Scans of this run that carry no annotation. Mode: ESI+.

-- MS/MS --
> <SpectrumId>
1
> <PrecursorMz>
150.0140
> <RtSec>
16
[86.992, 1000]
[68.982, 958]
[128.018, 809]
[110.008, 761]
[105.003, 565]
[82.013, 275]
[100.024, 191]
[96.988, 167]
[146.031, 113]
[123.014, 102]
[69.983, 89]
[88.992, 83]
[66.018, 81]
[106.003, 76]

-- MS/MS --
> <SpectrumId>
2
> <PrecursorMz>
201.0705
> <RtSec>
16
[162.993, 1000]
[108.961, 409]
[144.982, 364]
[126.972, 361]
[84.959, 223]
[163.995, 190]
[190.989, 171]
[164.992, 150]
[134.999, 129]
[154.968, 122]
[172.977, 112]
[146.981, 106]
[153.010, 100]
[128.969, 83]

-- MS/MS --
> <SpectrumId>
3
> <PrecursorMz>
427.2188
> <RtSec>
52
[310.140, 1000]
[266.115, 353]
[427.218, 322]
[246.124, 268]
[264.133, 250]
[220.116, 165]
[208.105, 137]
[248.105, 137]
[353.183, 129]
[292.130, 118]
[311.140, 111]
[190.100, 104]
[163.085, 91]
[238.119, 72]

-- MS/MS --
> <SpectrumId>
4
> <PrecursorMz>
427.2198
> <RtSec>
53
[310.139, 1000]
[246.123, 356]
[266.113, 328]
[427.217, 304]
[264.136, 220]
[220.116, 214]
[292.128, 202]
[208.107, 194]
[153.097, 145]
[248.103, 128]
[200.037, 111]
[311.143, 110]
[163.085, 109]
[190.097, 101]

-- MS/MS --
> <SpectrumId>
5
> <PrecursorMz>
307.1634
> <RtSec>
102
[162.091, 1000]
[305.156, 926]
[208.098, 478]
[123.044, 288]
[165.054, 205]
[147.044, 161]
[156.083, 141]
[136.075, 137]
[98.096, 128]
[123.078, 117]
[121.065, 110]
[134.059, 96]
[97.067, 80]
[137.095, 74]

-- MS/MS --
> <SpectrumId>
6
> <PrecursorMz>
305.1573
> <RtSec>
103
[305.157, 1000]
[162.091, 537]
[208.096, 175]
[165.055, 168]
[147.043, 135]
[123.045, 132]
[119.048, 109]
[136.074, 73]
[126.053, 47]
[98.096, 42]
[107.048, 38]
[145.064, 34]
[123.079, 33]
[134.062, 32]

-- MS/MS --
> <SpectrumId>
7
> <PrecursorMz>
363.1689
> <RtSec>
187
[363.168, 1000]
[305.162, 320]
[184.138, 78]
[306.163, 58]
[204.127, 43]
[123.046, 38]
[158.121, 31]
[246.048, 28]
[181.087, 26]
[361.154, 25]
[290.152, 24]
[319.165, 23]
[241.108, 23]
[299.117, 21]

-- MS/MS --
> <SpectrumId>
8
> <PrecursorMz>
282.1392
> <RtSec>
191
[137.062, 1000]
[179.073, 168]
[138.065, 116]
[86.062, 80]
[122.039, 49]
[87.047, 44]
[123.081, 40]
[164.049, 37]
[109.104, 31]

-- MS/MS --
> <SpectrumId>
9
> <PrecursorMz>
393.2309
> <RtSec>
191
[234.137, 1000]
[128.110, 315]
[148.062, 197]
[287.202, 190]
[216.127, 138]
[236.133, 124]
[188.132, 119]
[86.098, 93]
[235.141, 78]
[102.056, 73]
[170.122, 60]
[129.111, 57]
[144.107, 51]
[393.231, 48]

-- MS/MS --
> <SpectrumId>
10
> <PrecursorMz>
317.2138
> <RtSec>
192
[158.121, 1000]
[112.114, 300]
[170.140, 174]
[149.062, 171]
[169.135, 121]
[98.098, 103]
[105.037, 103]
[156.124, 74]
[215.142, 67]
[155.122, 54]
[110.074, 54]
[159.120, 52]
[70.065, 49]
[91.059, 43]

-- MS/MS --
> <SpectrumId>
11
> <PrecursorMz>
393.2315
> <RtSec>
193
[234.138, 1000]
[128.110, 476]
[216.125, 229]
[287.203, 196]
[148.064, 174]
[236.134, 171]
[188.132, 160]
[102.057, 119]
[144.104, 104]
[235.143, 65]
[189.134, 63]
[130.051, 63]
[129.116, 60]
[86.099, 60]

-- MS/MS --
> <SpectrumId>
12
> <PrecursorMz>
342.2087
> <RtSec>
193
[186.152, 1000]
[128.109, 621]
[199.148, 411]
[86.062, 305]
[116.073, 209]
[105.036, 132]
[163.080, 98]
[110.073, 73]
[148.043, 70]
[86.099, 66]
[171.152, 62]
[125.104, 60]
[129.113, 59]
[340.217, 54]

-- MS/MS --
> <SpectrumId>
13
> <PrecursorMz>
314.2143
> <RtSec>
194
[169.137, 1000]
[215.143, 513]
[98.098, 400]
[155.121, 297]
[101.073, 153]
[125.110, 127]
[183.116, 118]
[112.114, 114]
[158.121, 103]
[127.126, 82]
[86.099, 77]
[84.082, 75]
[170.140, 73]
[216.145, 61]

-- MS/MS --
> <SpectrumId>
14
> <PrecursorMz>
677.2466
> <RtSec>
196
[497.182, 1000]
[269.167, 678]
[498.184, 312]
[366.086, 185]
[338.088, 165]
[499.185, 123]
[659.244, 122]
[110.074, 116]
[270.171, 101]
[384.095, 75]
[479.175, 66]
[367.082, 63]
[250.070, 56]
[409.167, 49]

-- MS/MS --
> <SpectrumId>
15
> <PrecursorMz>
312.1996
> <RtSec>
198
[125.110, 1000]
[153.106, 299]
[169.138, 186]
[108.083, 132]
[181.100, 127]
[155.120, 91]
[98.099, 79]
[126.112, 76]
[215.144, 75]
[96.082, 46]
[86.099, 38]
[127.125, 34]
[101.072, 33]

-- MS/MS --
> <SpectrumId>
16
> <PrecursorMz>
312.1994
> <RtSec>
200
[125.110, 1000]
[169.136, 507]
[215.142, 292]
[153.107, 278]
[98.098, 231]
[149.062, 175]
[181.099, 167]
[141.144, 164]
[155.123, 150]
[108.083, 131]
[112.114, 109]
[116.072, 106]
[166.034, 99]
[126.109, 74]

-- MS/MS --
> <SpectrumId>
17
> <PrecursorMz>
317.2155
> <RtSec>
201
[158.121, 1000]
[112.114, 429]
[175.080, 154]
[123.048, 139]
[149.064, 133]
[105.036, 69]
[216.128, 61]
[159.124, 61]
[271.207, 44]
[84.083, 39]
[163.081, 36]
[152.111, 34]
[150.067, 33]
[98.098, 33]

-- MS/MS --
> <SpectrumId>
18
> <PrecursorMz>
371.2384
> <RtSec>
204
[89.062, 1000]
[133.090, 733]
[177.116, 214]
[223.035, 140]
[205.024, 105]
[241.045, 95]
[134.093, 86]
[321.081, 45]
[138.095, 42]
[369.200, 41]
[227.146, 39]
[159.121, 38]
[101.075, 33]
[369.233, 32]

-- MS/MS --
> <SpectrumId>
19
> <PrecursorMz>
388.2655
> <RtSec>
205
[133.089, 1000]
[89.062, 905]
[114.094, 365]
[177.117, 263]
[174.117, 191]
[189.128, 158]
[199.113, 154]
[143.121, 145]
[220.995, 136]
[243.087, 124]
[86.098, 108]
[231.139, 107]
[132.105, 107]
[153.106, 98]

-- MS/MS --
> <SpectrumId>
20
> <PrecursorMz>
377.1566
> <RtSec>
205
[243.095, 1000]
[321.079, 478]
[377.158, 379]
[172.090, 140]
[244.100, 108]
[322.085, 101]
[137.060, 80]
[209.043, 78]
[198.071, 77]
[121.067, 74]
[200.091, 72]
[86.100, 66]
[149.066, 61]
[152.111, 57]

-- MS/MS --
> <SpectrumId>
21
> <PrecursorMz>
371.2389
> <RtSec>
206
[89.062, 1000]
[133.089, 707]
[205.022, 361]
[223.033, 334]
[187.012, 193]
[241.046, 187]
[177.116, 160]
[321.081, 149]
[153.107, 94]
[181.105, 92]
[114.059, 87]
[116.073, 82]
[125.110, 79]
[86.100, 67]

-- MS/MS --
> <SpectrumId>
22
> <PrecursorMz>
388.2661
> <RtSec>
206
[89.062, 1000]
[133.090, 896]
[114.094, 516]
[220.996, 328]
[177.118, 321]
[125.112, 297]
[239.007, 255]
[181.102, 248]
[174.117, 230]
[143.120, 172]
[199.113, 160]
[86.098, 152]
[132.105, 146]
[146.033, 145]

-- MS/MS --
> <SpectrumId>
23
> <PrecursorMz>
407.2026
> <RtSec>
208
[407.202, 1000]
[349.194, 335]
[173.134, 117]
[350.199, 66]
[110.074, 42]
[251.100, 37]
[156.082, 30]
[164.075, 29]
[224.049, 28]
[86.099, 26]
[127.126, 26]
[136.079, 26]
[98.098, 25]
[231.094, 25]

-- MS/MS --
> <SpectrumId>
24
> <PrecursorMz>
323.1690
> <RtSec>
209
[124.080, 1000]
[136.079, 225]
[164.076, 148]
[96.085, 114]
[246.120, 107]
[154.091, 95]
[119.089, 93]
[137.101, 91]
[125.081, 84]
[123.085, 80]
[95.088, 74]
[153.144, 73]
[219.115, 69]
[137.063, 61]

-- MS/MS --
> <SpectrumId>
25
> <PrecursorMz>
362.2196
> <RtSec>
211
[130.127, 1000]
[202.103, 183]
[116.074, 170]
[120.084, 138]
[131.131, 91]
[183.120, 71]
[136.081, 66]
[159.096, 61]
[241.199, 51]
[362.215, 51]
[86.100, 50]
[133.106, 50]
[174.114, 50]
[255.150, 47]

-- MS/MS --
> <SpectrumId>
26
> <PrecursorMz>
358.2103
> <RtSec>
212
[142.091, 1000]
[199.115, 570]
[86.100, 498]
[171.119, 423]
[169.138, 398]
[312.203, 366]
[96.084, 309]
[143.122, 264]
[132.107, 228]
[213.130, 214]
[155.123, 205]
[98.100, 197]
[215.148, 187]
[72.082, 186]

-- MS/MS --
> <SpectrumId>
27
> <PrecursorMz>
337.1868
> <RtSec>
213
[138.096, 1000]
[196.103, 578]
[178.092, 404]
[272.150, 342]
[132.088, 301]
[124.080, 282]
[214.115, 211]
[164.077, 194]
[123.048, 151]
[204.086, 143]
[273.141, 132]
[140.077, 124]
[110.076, 119]
[160.081, 119]

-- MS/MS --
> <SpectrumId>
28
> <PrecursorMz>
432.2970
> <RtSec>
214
[133.091, 1000]
[89.063, 775]
[177.118, 306]
[415.270, 109]
[134.095, 54]
[221.146, 44]
[87.047, 36]

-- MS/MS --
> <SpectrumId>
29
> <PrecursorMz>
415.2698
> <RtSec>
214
[89.063, 1000]
[133.091, 747]
[137.051, 266]
[177.119, 180]
[134.094, 68]
[314.224, 61]
[90.067, 59]
[87.047, 53]
[191.077, 50]
[315.228, 48]
[138.096, 42]
[149.029, 41]

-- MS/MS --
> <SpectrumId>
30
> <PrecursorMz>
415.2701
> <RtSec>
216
[89.063, 1000]
[133.091, 795]
[137.051, 333]
[191.077, 192]
[183.098, 120]
[177.118, 102]
[116.074, 81]
[138.096, 78]
[134.095, 73]
[149.029, 72]
[87.047, 52]
[107.074, 50]
[239.104, 42]
[413.232, 42]

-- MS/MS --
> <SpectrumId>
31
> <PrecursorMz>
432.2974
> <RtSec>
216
[89.063, 1000]
[133.090, 981]
[177.119, 308]
[415.267, 144]
[247.123, 116]
[103.042, 109]
[87.047, 91]
[134.094, 63]
[86.100, 60]
[70.069, 53]
[221.146, 52]
[130.091, 52]
[90.067, 46]
[371.246, 44]

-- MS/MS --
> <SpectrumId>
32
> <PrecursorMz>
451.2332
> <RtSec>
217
[451.232, 1000]
[393.224, 260]
[394.228, 59]
[182.087, 14]
[251.133, 12]
[164.076, 10]
[116.074, 9]
[209.092, 9]
[166.036, 9]
[138.096, 8]
[213.133, 8]
[211.151, 8]

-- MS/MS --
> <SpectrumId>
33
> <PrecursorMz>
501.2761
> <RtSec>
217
[245.124, 1000]
[273.119, 909]
[116.075, 329]
[227.112, 195]
[274.123, 142]
[255.110, 115]
[229.091, 109]
[246.126, 89]
[144.071, 75]
[102.058, 66]
[229.165, 65]
[386.206, 59]
[86.100, 56]
[213.131, 54]

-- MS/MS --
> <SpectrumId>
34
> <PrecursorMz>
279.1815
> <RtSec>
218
[120.086, 1000]
[121.088, 159]
[103.059, 137]
[86.099, 108]
[123.087, 102]
[110.075, 67]
[109.107, 54]
[115.079, 44]
[199.036, 39]
[236.180, 37]
[156.084, 36]
[139.009, 35]
[137.103, 35]
[159.095, 32]

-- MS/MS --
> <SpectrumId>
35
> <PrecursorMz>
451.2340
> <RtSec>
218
[451.235, 1000]
[393.226, 284]
[449.267, 40]
[394.233, 40]
[267.166, 39]
[291.112, 36]
[138.095, 35]
[435.198, 26]
[127.042, 24]
[267.124, 24]
[249.161, 24]
[257.136, 22]
[391.202, 22]
[106.055, 22]

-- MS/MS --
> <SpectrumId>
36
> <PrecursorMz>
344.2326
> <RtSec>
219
[128.112, 1000]
[245.160, 332]
[185.137, 257]
[213.131, 182]
[100.115, 128]
[129.116, 116]
[86.099, 116]
[132.108, 101]
[163.080, 92]
[199.152, 83]
[187.155, 81]
[86.063, 78]
[110.100, 72]
[105.037, 68]

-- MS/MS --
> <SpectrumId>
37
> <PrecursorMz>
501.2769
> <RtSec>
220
[245.123, 1000]
[273.119, 796]
[116.076, 295]
[227.114, 218]
[274.123, 197]
[229.165, 195]
[255.111, 184]
[499.251, 128]
[213.133, 127]
[144.071, 119]
[229.092, 100]
[498.279, 95]
[136.080, 91]
[185.104, 83]

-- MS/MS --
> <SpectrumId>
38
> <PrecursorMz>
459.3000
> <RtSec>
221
[89.063, 1000]
[133.091, 929]
[177.119, 244]
[87.047, 87]
[134.095, 75]
[90.068, 72]
[131.074, 34]

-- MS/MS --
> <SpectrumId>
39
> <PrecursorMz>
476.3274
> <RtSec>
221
[133.091, 1000]
[89.063, 704]
[177.119, 367]
[459.299, 116]
[134.095, 79]
[87.048, 48]
[221.148, 40]
[90.067, 39]

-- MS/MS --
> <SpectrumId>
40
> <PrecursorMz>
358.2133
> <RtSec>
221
[142.092, 1000]
[199.115, 427]
[171.120, 381]
[169.141, 337]
[312.205, 313]
[86.099, 234]
[132.107, 228]
[84.084, 208]
[213.131, 196]
[215.150, 191]
[96.085, 176]
[143.124, 165]
[134.103, 138]
[155.124, 130]

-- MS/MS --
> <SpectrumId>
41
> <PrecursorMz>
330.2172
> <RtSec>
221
[150.098, 1000]
[114.096, 812]
[123.049, 408]
[86.100, 333]
[98.100, 271]
[183.193, 235]
[132.107, 209]
[143.125, 162]
[171.121, 125]
[211.189, 120]
[115.099, 103]
[231.143, 102]
[173.136, 100]
[328.202, 72]

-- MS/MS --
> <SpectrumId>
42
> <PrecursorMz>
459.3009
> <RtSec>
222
[89.063, 1000]
[133.092, 833]
[177.120, 174]
[134.094, 106]
[87.049, 75]
[90.066, 54]
[188.101, 40]
[271.090, 30]
[297.106, 30]

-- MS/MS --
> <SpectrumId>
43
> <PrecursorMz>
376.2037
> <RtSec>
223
[144.108, 1000]
[188.078, 272]
[98.101, 185]
[144.144, 113]
[146.065, 86]
[120.087, 75]
[116.075, 71]
[167.076, 60]
[152.078, 54]
[176.091, 54]
[218.056, 52]
[218.104, 52]
[159.098, 50]
[145.110, 46]

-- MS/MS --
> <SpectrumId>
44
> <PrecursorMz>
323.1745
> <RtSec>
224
[164.078, 1000]
[136.082, 377]
[124.081, 244]
[182.089, 124]
[165.081, 78]
[96.085, 31]

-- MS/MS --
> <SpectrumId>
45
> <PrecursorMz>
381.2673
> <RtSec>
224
[264.183, 1000]
[123.097, 223]
[236.187, 202]
[381.268, 191]
[151.094, 177]
[265.188, 112]
[152.090, 86]
[209.161, 81]
[165.147, 68]
[137.076, 52]
[194.150, 50]
[379.238, 44]
[120.050, 43]
[237.190, 41]

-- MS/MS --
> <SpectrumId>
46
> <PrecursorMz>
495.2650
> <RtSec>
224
[495.264, 1000]
[437.257, 222]
[351.212, 135]
[369.223, 112]
[323.216, 100]
[341.226, 83]
[493.271, 68]
[475.254, 61]
[387.235, 61]
[183.124, 60]
[157.108, 58]
[207.125, 58]
[173.138, 58]
[195.123, 57]

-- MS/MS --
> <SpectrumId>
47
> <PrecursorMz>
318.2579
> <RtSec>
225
[98.100, 1000]
[136.082, 339]
[164.077, 277]
[194.114, 214]
[124.082, 179]
[158.161, 148]
[318.254, 145]
[159.099, 141]
[144.087, 96]
[150.069, 90]
[123.085, 87]
[122.066, 83]
[111.086, 76]
[301.138, 71]

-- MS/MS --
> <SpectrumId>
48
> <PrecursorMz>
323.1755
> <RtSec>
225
[164.078, 1000]
[136.082, 431]
[124.081, 248]
[182.090, 134]
[165.082, 81]
[137.085, 43]
[96.086, 31]

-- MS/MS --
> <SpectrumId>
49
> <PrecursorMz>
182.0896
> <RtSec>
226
[136.081, 1000]
[123.084, 371]
[91.059, 261]
[77.042, 123]
[108.085, 123]
[93.074, 102]
[121.108, 88]
[105.075, 72]
[79.059, 69]
[137.085, 65]
[105.049, 63]
[95.090, 61]
[120.088, 58]
[119.091, 56]

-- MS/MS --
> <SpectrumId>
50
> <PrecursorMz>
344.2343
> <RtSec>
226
[128.113, 1000]
[245.161, 345]
[185.136, 310]
[100.117, 160]
[199.154, 131]
[86.100, 124]
[129.114, 109]
[132.107, 109]
[213.133, 108]
[204.071, 87]
[156.111, 82]
[105.038, 79]
[139.128, 72]
[143.122, 67]

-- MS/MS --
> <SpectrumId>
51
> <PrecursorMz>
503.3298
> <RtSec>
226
[133.092, 1000]
[89.064, 980]
[177.120, 292]
[134.095, 74]
[87.048, 68]
[90.067, 56]
[131.075, 31]

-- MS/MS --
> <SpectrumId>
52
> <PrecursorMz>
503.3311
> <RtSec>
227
[89.064, 1000]
[133.092, 949]
[177.120, 229]
[134.096, 91]
[87.048, 86]
[90.067, 43]
[131.077, 40]

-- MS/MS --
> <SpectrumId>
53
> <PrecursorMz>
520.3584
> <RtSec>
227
[133.092, 1000]
[89.064, 713]
[177.120, 406]
[503.330, 167]
[134.096, 89]
[103.043, 83]
[221.149, 67]
[87.048, 52]
[131.077, 51]
[175.105, 38]
[504.333, 36]
[90.068, 35]
[178.124, 31]

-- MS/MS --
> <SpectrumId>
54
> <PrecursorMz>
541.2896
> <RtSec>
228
[539.294, 1000]
[541.290, 191]
[481.285, 135]
[213.134, 113]
[482.292, 33]

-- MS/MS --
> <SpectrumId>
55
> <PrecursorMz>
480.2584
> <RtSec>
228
[156.088, 1000]
[183.101, 724]
[342.198, 611]
[144.088, 540]
[258.125, 510]
[184.085, 417]
[168.089, 291]
[276.137, 270]
[301.170, 258]
[141.109, 242]
[294.148, 228]
[130.071, 172]
[212.081, 166]
[201.112, 161]

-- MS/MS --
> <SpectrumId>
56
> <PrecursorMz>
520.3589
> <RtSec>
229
[133.092, 1000]
[89.064, 852]
[177.121, 293]
[293.176, 268]
[517.289, 184]
[103.045, 177]
[100.026, 159]
[134.077, 145]
[362.199, 143]
[342.164, 143]
[503.329, 137]
[221.146, 130]
[275.085, 127]
[148.068, 127]

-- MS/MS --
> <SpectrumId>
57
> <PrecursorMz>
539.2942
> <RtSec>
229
[539.294, 1000]
[213.134, 223]
[481.285, 147]
[215.096, 46]
[482.291, 45]
[187.098, 27]
[116.076, 26]
[159.104, 20]
[214.136, 19]
[70.067, 18]
[267.135, 14]
[293.175, 13]
[279.135, 13]
[311.161, 12]

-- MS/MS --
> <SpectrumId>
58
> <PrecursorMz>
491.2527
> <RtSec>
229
[170.069, 1000]
[171.072, 126]
[234.145, 102]
[201.136, 98]
[360.211, 81]
[213.134, 71]
[137.066, 69]
[163.084, 60]
[283.150, 53]
[195.124, 50]
[183.126, 49]
[123.087, 47]
[333.122, 47]
[279.146, 47]

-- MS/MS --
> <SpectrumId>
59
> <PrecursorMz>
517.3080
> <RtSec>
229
[133.091, 1000]
[187.118, 944]
[89.064, 864]
[394.195, 786]
[342.170, 700]
[275.085, 685]
[243.145, 654]
[100.027, 535]
[197.137, 533]
[229.076, 527]
[103.044, 514]
[130.056, 419]
[183.071, 401]
[148.067, 399]

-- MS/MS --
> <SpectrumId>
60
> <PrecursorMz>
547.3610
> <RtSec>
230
[133.093, 1000]
[89.064, 793]
[177.121, 311]
[134.096, 72]
[87.048, 71]
[131.077, 45]
[221.150, 41]
[175.106, 32]
[178.124, 32]

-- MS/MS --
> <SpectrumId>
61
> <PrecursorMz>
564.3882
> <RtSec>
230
[133.092, 1000]
[89.064, 598]
[177.121, 376]
[547.361, 152]
[221.150, 83]
[134.095, 70]
[87.048, 50]
[175.105, 45]
[548.362, 44]
[131.077, 38]
[265.178, 38]
[178.124, 31]
[90.068, 30]

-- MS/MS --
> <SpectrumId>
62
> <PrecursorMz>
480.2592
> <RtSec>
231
[156.088, 1000]
[183.101, 908]
[342.199, 612]
[258.126, 604]
[184.084, 594]
[144.089, 574]
[168.088, 349]
[301.170, 330]
[294.152, 250]
[144.109, 215]
[181.059, 195]
[276.136, 189]
[141.109, 180]
[130.072, 177]

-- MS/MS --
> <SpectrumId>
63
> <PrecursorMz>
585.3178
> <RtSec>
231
[585.319, 1000]
[583.324, 437]
[213.135, 103]
[525.314, 17]
[329.155, 17]

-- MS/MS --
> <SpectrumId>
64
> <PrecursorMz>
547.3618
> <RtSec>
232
[133.093, 1000]
[89.064, 782]
[177.121, 284]
[87.049, 89]
[134.098, 61]
[175.106, 52]
[131.076, 38]
[90.068, 36]
[178.125, 34]

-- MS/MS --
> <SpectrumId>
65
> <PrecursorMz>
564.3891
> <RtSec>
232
[133.093, 1000]
[89.064, 622]
[177.121, 359]
[547.362, 149]
[221.151, 78]
[134.096, 71]
[103.045, 65]
[131.077, 51]
[87.048, 49]
[175.106, 44]
[548.364, 35]

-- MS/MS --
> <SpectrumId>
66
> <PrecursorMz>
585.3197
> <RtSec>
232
[583.325, 1000]
[585.321, 224]
[525.315, 96]
[213.136, 62]

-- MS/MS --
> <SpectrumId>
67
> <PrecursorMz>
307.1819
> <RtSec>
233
[164.079, 1000]
[136.083, 833]
[138.099, 485]
[165.083, 121]
[174.076, 101]
[152.079, 94]
[124.082, 87]
[137.086, 76]
[126.099, 48]
[139.102, 47]
[182.093, 43]
[180.111, 43]
[122.067, 37]

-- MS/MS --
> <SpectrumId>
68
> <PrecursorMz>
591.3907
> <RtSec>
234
[133.093, 1000]
[89.064, 722]
[177.122, 341]
[87.049, 79]
[134.096, 75]
[131.077, 55]
[175.106, 49]
[221.151, 41]
[90.068, 38]

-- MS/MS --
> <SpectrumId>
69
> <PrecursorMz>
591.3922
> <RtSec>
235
[133.093, 1000]
[89.064, 674]
[177.122, 295]
[134.097, 82]
[87.048, 75]
[221.152, 48]
[175.105, 47]
[90.068, 41]
[131.077, 40]

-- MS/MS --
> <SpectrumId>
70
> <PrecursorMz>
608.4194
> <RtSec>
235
[133.093, 1000]
[89.064, 573]
[177.122, 412]
[591.392, 192]
[221.150, 90]
[87.049, 75]
[175.106, 74]
[134.096, 72]
[131.078, 70]
[608.418, 70]
[592.394, 54]
[178.125, 42]
[265.180, 34]
[103.045, 34]

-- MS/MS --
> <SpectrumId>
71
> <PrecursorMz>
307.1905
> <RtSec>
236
[164.080, 1000]
[136.083, 624]
[138.099, 607]
[124.083, 280]
[166.095, 172]
[152.078, 105]
[165.083, 83]
[139.102, 81]
[137.088, 57]
[182.091, 54]
[96.086, 54]
[126.100, 50]
[89.065, 40]
[123.088, 37]

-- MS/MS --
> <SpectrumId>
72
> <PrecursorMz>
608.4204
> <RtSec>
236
[133.093, 1000]
[89.065, 791]
[177.122, 432]
[591.390, 163]
[103.044, 145]
[87.049, 127]
[221.151, 95]
[175.106, 78]
[608.416, 71]
[164.081, 68]
[267.172, 65]
[131.077, 58]
[134.095, 56]
[265.180, 46]

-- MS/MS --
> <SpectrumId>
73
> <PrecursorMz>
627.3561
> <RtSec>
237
[627.356, 1000]
[213.136, 158]
[569.349, 70]
[164.080, 44]
[182.092, 41]
[319.185, 34]
[307.180, 24]
[269.111, 24]
[267.172, 21]
[570.351, 19]
[341.173, 18]
[301.171, 18]
[214.140, 16]
[251.100, 15]

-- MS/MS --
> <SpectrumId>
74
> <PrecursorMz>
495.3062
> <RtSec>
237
[495.306, 1000]
[267.173, 149]
[337.190, 69]
[136.083, 48]
[164.080, 43]
[175.098, 39]
[130.070, 31]
[301.149, 29]
[316.189, 25]
[213.131, 25]
[182.090, 24]
[267.133, 22]
[253.116, 21]
[251.140, 21]

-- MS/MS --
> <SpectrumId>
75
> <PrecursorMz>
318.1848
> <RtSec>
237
[246.151, 1000]
[257.180, 894]
[89.065, 739]
[301.172, 549]
[247.156, 476]
[73.032, 421]
[133.093, 407]
[150.100, 322]
[283.159, 249]
[231.126, 235]
[202.133, 200]
[124.084, 182]
[258.183, 178]
[213.115, 174]

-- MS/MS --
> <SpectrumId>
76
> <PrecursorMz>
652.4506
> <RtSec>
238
[133.093, 1000]
[89.065, 554]
[177.123, 454]
[635.422, 215]
[652.451, 108]
[221.152, 100]
[134.097, 87]
[636.425, 87]
[131.077, 68]
[87.049, 67]
[175.106, 61]
[265.180, 50]
[178.126, 46]
[309.208, 34]

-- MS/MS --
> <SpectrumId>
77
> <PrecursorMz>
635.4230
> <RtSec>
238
[133.094, 1000]
[89.065, 700]
[177.122, 372]
[87.049, 88]
[134.097, 79]
[175.107, 65]
[131.078, 55]
[221.151, 45]
[319.187, 40]

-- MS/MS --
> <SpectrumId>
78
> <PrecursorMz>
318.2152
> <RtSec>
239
[246.151, 1000]
[257.180, 706]
[247.158, 450]
[301.173, 381]
[231.127, 318]
[283.161, 194]
[89.065, 187]
[258.182, 177]
[228.143, 149]
[136.084, 142]
[227.133, 141]
[202.134, 139]
[241.148, 136]
[256.149, 134]

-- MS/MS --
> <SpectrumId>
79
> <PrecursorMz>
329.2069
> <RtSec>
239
[144.089, 1000]
[89.064, 793]
[133.092, 443]
[137.067, 380]
[177.122, 240]
[171.100, 216]
[181.060, 214]
[86.101, 194]
[130.071, 185]
[123.049, 170]
[217.110, 151]
[132.050, 147]
[150.100, 139]
[166.039, 131]

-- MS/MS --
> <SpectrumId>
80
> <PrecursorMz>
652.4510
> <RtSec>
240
[133.094, 1000]
[89.065, 624]
[177.122, 463]
[635.423, 209]
[221.151, 115]
[134.097, 101]
[213.135, 95]
[87.050, 94]
[103.045, 91]
[175.107, 87]
[652.453, 68]
[636.429, 67]
[131.078, 56]
[319.184, 55]

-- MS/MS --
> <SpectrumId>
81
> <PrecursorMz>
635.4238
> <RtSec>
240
[133.094, 1000]
[89.065, 714]
[177.122, 311]
[134.097, 89]
[87.049, 80]
[213.134, 64]
[319.186, 62]
[221.153, 59]
[164.080, 51]
[359.200, 48]
[175.105, 44]
[180.113, 43]
[178.127, 43]
[301.172, 40]

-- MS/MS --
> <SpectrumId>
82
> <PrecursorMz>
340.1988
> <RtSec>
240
[89.065, 1000]
[133.094, 523]
[73.033, 410]
[102.073, 167]
[177.122, 160]
[87.049, 131]
[124.087, 107]
[80.060, 105]
[164.081, 82]
[165.084, 82]
[126.135, 44]
[136.084, 34]
[111.080, 32]
[90.068, 31]

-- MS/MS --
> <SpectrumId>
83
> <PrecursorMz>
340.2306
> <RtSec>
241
[89.065, 1000]
[133.093, 481]
[73.033, 421]
[126.136, 283]
[80.059, 134]
[102.074, 116]
[124.087, 99]
[87.048, 93]
[177.122, 87]
[164.080, 71]
[243.186, 67]
[185.084, 65]
[134.098, 56]
[197.177, 53]

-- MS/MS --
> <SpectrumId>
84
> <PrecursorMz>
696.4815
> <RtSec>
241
[133.094, 1000]
[177.123, 521]
[89.065, 516]
[679.453, 243]
[696.482, 159]
[221.151, 105]
[680.455, 93]
[131.078, 85]
[175.108, 81]
[87.049, 79]
[134.098, 70]
[178.127, 60]
[265.181, 54]
[309.211, 46]

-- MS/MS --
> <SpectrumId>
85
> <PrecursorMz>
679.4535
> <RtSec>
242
[133.094, 1000]
[89.065, 616]
[177.123, 376]
[87.050, 90]
[213.136, 90]
[134.098, 78]
[131.078, 72]
[221.151, 63]
[175.107, 62]

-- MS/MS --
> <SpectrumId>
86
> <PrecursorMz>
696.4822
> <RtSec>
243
[133.094, 1000]
[89.065, 525]
[177.123, 478]
[679.453, 171]
[696.481, 139]
[131.078, 112]
[221.152, 110]
[87.049, 107]
[175.109, 81]
[134.098, 78]
[680.461, 70]
[103.045, 49]
[90.068, 39]
[178.126, 37]

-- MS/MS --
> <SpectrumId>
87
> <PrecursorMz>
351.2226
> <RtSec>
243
[89.065, 1000]
[194.130, 715]
[175.134, 637]
[334.234, 637]
[133.095, 599]
[222.127, 319]
[192.111, 265]
[177.123, 246]
[93.075, 243]
[193.148, 227]
[180.114, 220]
[207.126, 216]
[144.087, 206]
[122.077, 205]

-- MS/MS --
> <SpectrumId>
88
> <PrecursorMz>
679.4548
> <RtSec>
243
[133.094, 1000]
[89.065, 585]
[177.124, 521]
[213.137, 327]
[558.299, 194]
[252.108, 101]
[87.051, 100]
[514.311, 96]
[351.146, 82]
[559.302, 70]
[134.097, 66]
[131.077, 62]
[164.081, 55]
[352.148, 54]

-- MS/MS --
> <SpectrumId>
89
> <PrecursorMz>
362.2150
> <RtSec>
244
[89.065, 1000]
[133.094, 520]
[73.033, 382]
[102.074, 164]
[177.123, 118]
[80.060, 110]
[124.088, 100]
[87.049, 80]
[275.157, 54]
[185.082, 51]
[134.098, 42]
[170.070, 39]
[90.069, 33]

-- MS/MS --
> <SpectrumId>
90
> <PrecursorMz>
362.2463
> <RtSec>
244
[89.065, 1000]
[133.094, 499]
[73.033, 379]
[87.049, 143]
[80.059, 137]
[102.074, 127]
[177.124, 108]
[124.088, 86]
[170.071, 63]
[90.069, 61]
[275.157, 53]
[185.082, 42]
[58.046, 31]

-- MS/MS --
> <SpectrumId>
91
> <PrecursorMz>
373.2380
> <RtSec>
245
[89.065, 1000]
[133.094, 747]
[177.123, 364]
[233.169, 157]
[73.034, 92]
[221.154, 62]
[102.073, 60]
[170.071, 59]
[87.049, 59]
[134.098, 57]
[144.083, 57]
[131.078, 45]
[217.119, 44]
[193.078, 44]

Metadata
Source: Homo sapiens
Acquired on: maXis
This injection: material: feces (swab extract); method: C18 RP-UHPLC, positive ESI, Bruker maXis Impact HD; extract: 90% ethanol, resuspended in 50% methanol
Study: feeding study
MassIVE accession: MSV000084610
